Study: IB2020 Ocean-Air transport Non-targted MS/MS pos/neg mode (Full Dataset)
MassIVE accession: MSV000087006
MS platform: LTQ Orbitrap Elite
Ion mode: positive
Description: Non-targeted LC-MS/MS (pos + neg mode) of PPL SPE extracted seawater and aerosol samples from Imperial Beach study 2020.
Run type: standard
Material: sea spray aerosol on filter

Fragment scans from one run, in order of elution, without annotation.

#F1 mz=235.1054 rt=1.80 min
235.1058 (999), 151.0382 (494), 111.0529 (202), 217.1223 (25), 217.1585 (20), 217.0850 (18), 189.0903 (17), 175.0745 (17), 175.1103 (16), 175.1458 (11)

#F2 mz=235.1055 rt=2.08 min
235.1059 (999), 151.0383 (486), 111.0531 (185), 217.1217 (29), 217.0854 (23), 189.1272 (19), 179.1060 (18), 189.0897 (16), 217.1587 (15), 193.0849 (14), 175.0753 (13), 161.0953 (13)

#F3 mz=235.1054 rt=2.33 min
235.1059 (999), 151.0382 (480), 111.0530 (178), 217.1202 (21), 193.1198 (18), 147.1145 (16), 217.1559 (16), 189.0894 (15), 175.1106 (15), 217.0836 (14)

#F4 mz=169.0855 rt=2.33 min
169.0847 (999), 109.0643 (261), 123.0799 (249), 151.0750 (219), 127.0749 (165), 141.0904 (82), 141.0538 (81), 111.0431 (59), 95.0845 (55), 81.0693 (55), 109.0276 (38), 99.0433 (37), 158.9865 (33), 79.0827 (21), 83.1189 (21), 65.9216 (20), 123.8989 (19), 66.9273 (19), 65.9447 (17), 70.0819 (16)

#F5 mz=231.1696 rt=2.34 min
231.1695 (999), 72.0807 (574), 210.9220 (473), 151.0749 (439), 189.0906 (413), 122.8542 (310), 199.9038 (297), 168.1004 (286), 203.1418 (283), 189.1241 (278), 146.8701 (269), 226.0141 (259), 59.8866 (253), 91.0212 (241), 50.9372 (236), 50.9353 (201)

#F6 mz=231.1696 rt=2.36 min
213.0894 (999), 185.1316 (554), 213.1268 (546), 168.1006 (507), 189.1279 (450), 203.1044 (427), 213.1597 (380), 131.0759 (373), 189.0887 (354), 58.9240 (326), 119.8817 (320), 97.0015 (314), 61.0048 (312), 57.0634 (296)

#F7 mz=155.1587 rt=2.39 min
155.1584 (999), 121.0974 (719), 92.0598 (261), 91.0536 (156), 131.9735 (35), 113.9629 (23), 93.0660 (17)

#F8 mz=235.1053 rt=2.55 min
235.1058 (999), 151.0382 (540), 111.0529 (185), 217.1215 (24), 217.0848 (22), 189.1268 (18), 193.0846 (15), 207.1007 (15), 161.0951 (15), 217.1580 (15), 175.0746 (15), 189.0891 (13)

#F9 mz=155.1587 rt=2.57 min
155.1584 (999), 121.0975 (698), 92.0599 (259), 91.0537 (151), 131.9736 (29), 113.9631 (17)

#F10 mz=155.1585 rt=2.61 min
155.1584 (999), 121.0974 (724), 92.0599 (264), 91.0536 (160), 131.9736 (29), 113.9631 (15)

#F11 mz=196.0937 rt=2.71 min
196.0921 (999), 172.9881 (63), 114.0905 (50), 190.9985 (33), 83.0312 (22), 172.9170 (21), 92.1249 (20), 61.0553 (20)

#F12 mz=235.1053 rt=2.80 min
235.1061 (999), 151.0383 (514), 111.0530 (166), 217.1227 (30), 217.0853 (23), 175.1113 (22), 217.1588 (18), 189.1264 (17), 177.0907 (15), 189.0913 (14), 147.0797 (11), 135.0801 (11)

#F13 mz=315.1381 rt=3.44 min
193.1019 (999), 315.1385 (657), 171.1201 (305), 127.1307 (57), 149.1122 (47), 187.1101 (25), 154.1076 (23)

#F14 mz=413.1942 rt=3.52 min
244.0844 (999), 262.0950 (608), 413.1935 (417), 226.0734 (67), 267.0999 (62), 286.1309 (34), 281.1340 (31)

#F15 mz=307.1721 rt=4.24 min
185.1358 (999), 307.1723 (842), 262.1259 (57), 265.1004 (47), 279.1524 (47)

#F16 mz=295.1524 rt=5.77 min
295.1504 (999), 179.1035 (458), 123.0411 (387), 223.0932 (258), 221.1137 (72), 235.1295 (62), 277.1400 (58), 237.1083 (44), 137.0569 (36), 207.1349 (35), 163.0723 (30), 125.0200 (29), 212.0643 (25), 177.0883 (25), 265.1028 (20), 180.0745 (20), 233.1499 (15), 195.0984 (15), 249.1471 (15), 181.0830 (14), 217.1207 (13), 151.0752 (13)

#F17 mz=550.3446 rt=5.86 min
550.3441 (999), 363.2244 (353), 497.7832 (102), 287.9345 (97), 385.0949 (80), 291.1203 (77), 317.3492 (70), 115.0737 (69), 293.8347 (67), 362.1881 (67), 392.9064 (67), 261.7876 (65), 237.9975 (64), 205.9154 (63), 363.3096 (63), 76.9332 (60), 51.9404 (57)

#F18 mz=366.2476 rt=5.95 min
97.0651 (999), 278.1790 (840), 308.1543 (792), 131.0702 (790), 306.1409 (708), 113.0595 (642), 272.0789 (600), 183.1245 (533), 222.1937 (445), 174.0217 (421), 116.8483 (408), 208.1033 (403), 63.8856 (376), 76.0950 (367), 50.0669 (352), 82.8788 (343), 60.9990 (328), 54.0357 (310)

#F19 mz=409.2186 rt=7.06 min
409.2151 (999), 295.1508 (728), 123.0410 (556), 181.0829 (306), 237.1087 (269), 349.1979 (254), 210.1092 (252), 195.0986 (231), 191.1151 (205), 137.0566 (186), 291.1540 (109), 335.1785 (105), 277.1386 (102), 251.1229 (94), 351.1770 (84), 221.1138 (71), 335.1439 (70), 349.1595 (63), 272.0199 (63), 125.8765 (53), 293.1337 (53), 118.0795 (49), 406.4913 (48), 170.9049 (47), 388.1487 (47), 171.0575 (46), 223.0940 (46), 311.0926 (45)

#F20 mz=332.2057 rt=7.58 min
113.0594 (999), 309.1052 (550), 270.2776 (464), 280.8394 (422), 203.9860 (345), 124.9854 (303), 312.6761 (286), 95.9428 (285), 160.9276 (276), 101.9118 (270)

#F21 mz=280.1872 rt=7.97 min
280.1852 (999), 113.1545 (65), 75.9489 (59), 97.0027 (58), 147.9911 (55), 144.1813 (54), 131.8345 (52), 110.8843 (51), 89.1197 (50)

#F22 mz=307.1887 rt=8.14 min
307.1871 (999), 185.1353 (67), 59.0494 (18), 247.1660 (14), 289.2137 (10), 62.0419 (8), 58.9446 (8), 152.8427 (7), 62.0906 (7), 110.8592 (7), 82.9440 (7)

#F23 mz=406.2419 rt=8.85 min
149.0585 (999), 69.0445 (721), 230.8324 (470), 150.0622 (449), 112.0142 (433), 333.3217 (411), 271.1834 (400), 287.0548 (398), 72.9964 (390), 189.0448 (389), 211.8639 (385), 97.1294 (382), 115.9053 (380), 118.9667 (358), 370.4433 (357), 110.1380 (352), 113.8812 (345)

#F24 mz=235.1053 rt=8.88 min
235.1053 (999), 151.0385 (583), 111.0531 (230), 152.0417 (23)

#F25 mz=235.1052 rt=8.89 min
235.1050 (999), 151.0383 (469), 111.0530 (191), 152.0415 (23)

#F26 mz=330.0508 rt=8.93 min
325.0450 (999), 307.0349 (551), 330.0492 (193), 289.0258 (72), 312.3265 (58), 116.1135 (25), 240.7802 (25), 102.9511 (24), 74.0913 (24), 123.0401 (24), 194.8320 (23), 251.2775 (23), 174.8046 (21), 80.8962 (21), 77.9377 (21), 91.0159 (21)

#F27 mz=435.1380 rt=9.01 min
407.1161 (999), 412.1218 (968), 430.1326 (828), 375.2504 (270), 389.1057 (214), 263.1605 (181), 435.1392 (165), 369.0806 (116), 277.1774 (113), 361.2336 (111), 247.0704 (98), 394.1120 (95), 347.2906 (95), 165.0538 (92), 377.2648 (82), 321.2036 (77), 377.2302 (68), 207.1353 (66), 193.0831 (65), 204.0629 (62), 373.3106 (56), 375.2124 (47), 333.2008 (42), 329.3752 (42), 388.7609 (41), 205.1207 (40), 207.0094 (36), 299.8267 (36)

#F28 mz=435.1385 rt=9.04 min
407.1164 (999), 412.1223 (783), 430.1333 (703), 375.2483 (307), 263.1609 (284), 347.2904 (259), 389.1065 (208), 369.0784 (165), 98.9837 (165), 361.2329 (161), 277.1767 (156), 377.2267 (148), 377.2655 (141), 335.2173 (98), 321.2021 (93), 123.0411 (92), 193.0822 (87), 417.2947 (86), 394.1124 (79), 264.8640 (78), 347.2548 (60), 221.1534 (55), 319.1871 (52), 298.0585 (50), 96.9078 (49), 409.4620 (48), 191.9264 (46), 409.9341 (45)

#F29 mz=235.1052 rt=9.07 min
235.1052 (999), 151.0384 (451), 111.0531 (170)

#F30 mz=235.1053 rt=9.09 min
235.1055 (999), 151.0386 (444), 111.0532 (155)

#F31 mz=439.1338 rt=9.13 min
434.1291 (999), 336.1606 (295), 416.1172 (279), 235.0778 (234), 275.0721 (200), 233.0248 (173), 247.0406 (135), 261.0569 (123), 439.1349 (109), 248.0856 (104), 234.0698 (103), 411.1143 (80), 327.0334 (77), 249.0931 (75), 354.1736 (62), 276.1178 (57), 359.1790 (55), 207.0470 (53), 193.0316 (47), 233.0844 (40), 398.1116 (40), 315.0347 (37), 334.1669 (33), 363.0556 (31), 363.0195 (31), 251.0751 (30), 377.0351 (30), 209.0263 (30)

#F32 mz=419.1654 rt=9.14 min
391.1441 (999), 409.1545 (582), 414.1607 (129), 361.2320 (62), 337.1181 (51), 373.1358 (47), 401.2653 (36), 359.2181 (30), 247.1662 (29), 305.2082 (21)

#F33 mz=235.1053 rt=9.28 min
235.1051 (999), 151.0383 (453), 111.0530 (167)

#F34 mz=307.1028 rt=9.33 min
171.0744 (999), 307.1038 (891), 153.1016 (598), 169.0788 (170), 170.0825 (91), 116.9566 (60), 154.1053 (57), 155.1079 (54), 181.1328 (30)

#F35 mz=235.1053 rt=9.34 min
235.1052 (999), 151.0383 (459), 111.0530 (161), 179.1060 (25)

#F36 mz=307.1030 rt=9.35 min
171.0743 (999), 307.1049 (924), 153.1016 (603), 185.1355 (189), 169.0788 (140), 170.0828 (75), 116.9566 (71), 289.2153 (53), 155.1069 (52), 154.1042 (42), 279.0727 (36), 251.0412 (33), 173.0182 (25), 279.1740 (24), 144.9811 (21)

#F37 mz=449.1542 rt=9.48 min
421.1325 (999), 426.1373 (965), 444.1486 (880), 403.1212 (269), 375.2491 (179), 389.2642 (166), 408.1251 (159), 449.1505 (151), 123.0404 (126), 287.2316 (96), 389.2251 (96), 383.0964 (95), 361.2301 (93), 319.1857 (89), 277.1763 (88), 335.2164 (82), 349.0995 (78), 361.2680 (76), 235.1295 (69), 193.0820 (68), 385.1079 (68), 431.2691 (54), 261.1459 (54), 355.0581 (51), 221.1140 (51), 387.2820 (51), 385.8435 (47), 365.0847 (47)

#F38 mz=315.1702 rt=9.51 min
315.1696 (999), 170.0849 (611), 154.1079 (317), 283.1135 (56), 186.1639 (30), 114.9608 (30), 153.1016 (28), 251.0572 (26), 181.0858 (24)

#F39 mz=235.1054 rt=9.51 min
235.1054 (999), 151.0385 (485), 111.0531 (172)

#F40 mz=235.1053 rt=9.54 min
235.1053 (999), 151.0383 (462), 111.0530 (168)

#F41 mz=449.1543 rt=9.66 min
426.1376 (999), 444.1483 (911), 421.1324 (870), 449.1544 (227), 403.1214 (204), 408.1258 (125), 383.0961 (60), 385.1111 (31), 365.0840 (28), 271.0777 (27), 243.0464 (27), 439.1392 (24), 257.0618 (23)

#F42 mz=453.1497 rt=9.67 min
448.1448 (999), 249.0935 (284), 350.1774 (263), 430.1341 (256), 262.1012 (129), 207.0468 (122), 248.0854 (120), 425.1293 (113), 453.1508 (111), 290.1327 (68), 412.1215 (60), 247.0409 (58), 263.1087 (55), 275.0727 (54), 205.0311 (51), 368.1874 (47), 247.0977 (40), 261.0564 (34), 329.0505 (33), 289.1250 (31), 327.0338 (29), 235.0774 (28), 348.1827 (26), 407.1185 (25), 369.0822 (25), 246.0901 (25), 443.1400 (25), 209.0256 (24)

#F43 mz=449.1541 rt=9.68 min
421.1327 (999), 426.1377 (732), 444.1487 (662), 403.1212 (204), 449.1545 (154), 408.1255 (98), 383.0958 (94), 365.0847 (29), 381.0817 (23), 385.1081 (22), 439.1417 (21)

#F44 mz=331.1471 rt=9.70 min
331.1499 (999), 202.1416 (560), 170.0840 (354), 163.9995 (352), 186.1626 (328), 179.0513 (272), 154.1073 (207), 275.0622 (172), 191.1414 (156), 159.0639 (130), 121.0997 (130), 313.2177 (117), 137.0950 (114), 245.8189 (112), 217.9324 (111), 77.0428 (111), 145.9895 (110), 153.0872 (102), 193.1580 (98), 113.8646 (96)

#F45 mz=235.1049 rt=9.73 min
235.1051 (999), 151.0382 (470), 111.0529 (153)

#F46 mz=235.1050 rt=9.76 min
235.1051 (999), 151.0383 (969), 111.0530 (338)

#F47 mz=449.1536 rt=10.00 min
421.1324 (999), 403.1212 (350), 431.3102 (200), 133.0642 (195), 383.0956 (163), 444.1461 (143), 426.1381 (134), 361.3062 (131), 387.3215 (70), 278.0946 (52), 408.1270 (43), 123.0806 (42), 240.9164 (39), 389.3033 (36), 169.9675 (28), 290.2252 (27), 213.9061 (26), 218.9370 (26), 221.8053 (26), 114.8792 (26), 61.0496 (25), 149.1073 (24), 120.1334 (24), 68.9219 (24), 105.9969 (24), 409.4938 (23), 58.0407 (23), 62.0392 (22)

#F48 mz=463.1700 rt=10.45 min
435.1476 (999), 440.1530 (697), 458.1636 (694), 417.1368 (212), 463.1702 (154), 422.1407 (100), 397.1116 (91), 379.1010 (31), 399.1290 (23), 459.1826 (23)

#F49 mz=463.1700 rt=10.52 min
435.1479 (999), 458.1638 (515), 440.1531 (498), 417.1377 (182), 463.1695 (108), 397.1104 (90), 422.1414 (63), 379.1022 (26), 453.1583 (25), 399.1328 (24), 381.1231 (22), 420.1280 (20)

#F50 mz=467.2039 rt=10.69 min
467.2032 (999), 355.0785 (977), 311.0888 (491), 198.9641 (355), 242.9538 (287), 224.9433 (21)

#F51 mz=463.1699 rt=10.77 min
435.1483 (999), 417.1369 (356), 397.1124 (166), 458.1637 (121), 440.1555 (115), 123.1161 (69), 445.3622 (57), 420.1272 (53), 399.1292 (47), 109.1006 (47), 439.7211 (34), 265.3111 (34), 111.1159 (33), 291.2248 (33), 398.3073 (31), 75.9308 (31), 210.2285 (30), 137.0958 (30), 229.1957 (30), 433.9922 (30), 149.9879 (30), 126.8382 (30), 220.8534 (29), 393.3747 (29), 220.0446 (28), 367.6531 (28), 69.1029 (28), 123.0796 (26)
